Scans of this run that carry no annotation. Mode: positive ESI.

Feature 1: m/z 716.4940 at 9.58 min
strong (>30%): 716.4846
medium (5-30%): 244.1618 173.0727 108.0851 263.1840 233.1724 241.8232 621.4217 207.1637 306.2039

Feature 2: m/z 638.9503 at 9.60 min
strong (>30%): 638.9429
medium (5-30%): 569.3889 637.3051 146.0841 253.1435 331.2132 248.8811 264.2687 90.9773 620.6011

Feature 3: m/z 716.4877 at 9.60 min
strong (>30%): 716.4885
medium (5-30%): 108.0842 130.0974 226.1786 233.1778 99.0817 714.4944 117.0908 351.2297 283.2636

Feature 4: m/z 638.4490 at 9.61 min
strong (>30%): 638.4500
medium (5-30%): 283.2614 169.0542 310.2037 390.2643 282.9924 267.1277 323.2895 408.7564 634.9284

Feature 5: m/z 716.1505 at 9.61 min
strong (>30%): 716.1513
medium (5-30%): 267.1802 713.0050 81.0312 714.4812 115.0768 433.0709 712.5831 708.8190 175.1301

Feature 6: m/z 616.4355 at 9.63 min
strong (>30%): 540.0060 616.4310 245.9362 267.9402 393.9725
medium (5-30%): 331.9563 269.9359 413.9764 246.9210 475.9908

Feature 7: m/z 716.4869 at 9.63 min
strong (>30%): 716.4907
medium (5-30%): 316.2031 487.3220 713.5286 166.1240 347.1730 399.1297 368.2600 101.0972 660.4661

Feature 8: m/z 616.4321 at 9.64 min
strong (>30%): 616.4345 540.0023 331.9512 477.9918 267.9414 475.9926 558.0170 247.9328 455.9867
medium (5-30%): 289.9443

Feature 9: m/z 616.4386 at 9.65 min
strong (>30%): 540.0031 616.4344 245.9351 269.9379 243.9403 558.0176 393.9702 289.9432 477.9916 331.9536

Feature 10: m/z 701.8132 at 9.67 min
strong (>30%): 701.8127
medium (5-30%): 108.0869 117.0905 698.0134 164.9801 188.0995 699.5775 549.3538 175.1353 317.8994

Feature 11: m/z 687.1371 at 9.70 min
strong (>30%): 687.1329 683.4600
medium (5-30%): 684.3640 175.1296 685.4547 683.1565 545.3705 684.9551 450.4862 176.7887

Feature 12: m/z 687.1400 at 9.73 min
strong (>30%): 687.1346
medium (5-30%): 685.4310 117.0878 685.4775 175.1307 215.1422 207.0329 679.4766 683.5495 683.9637
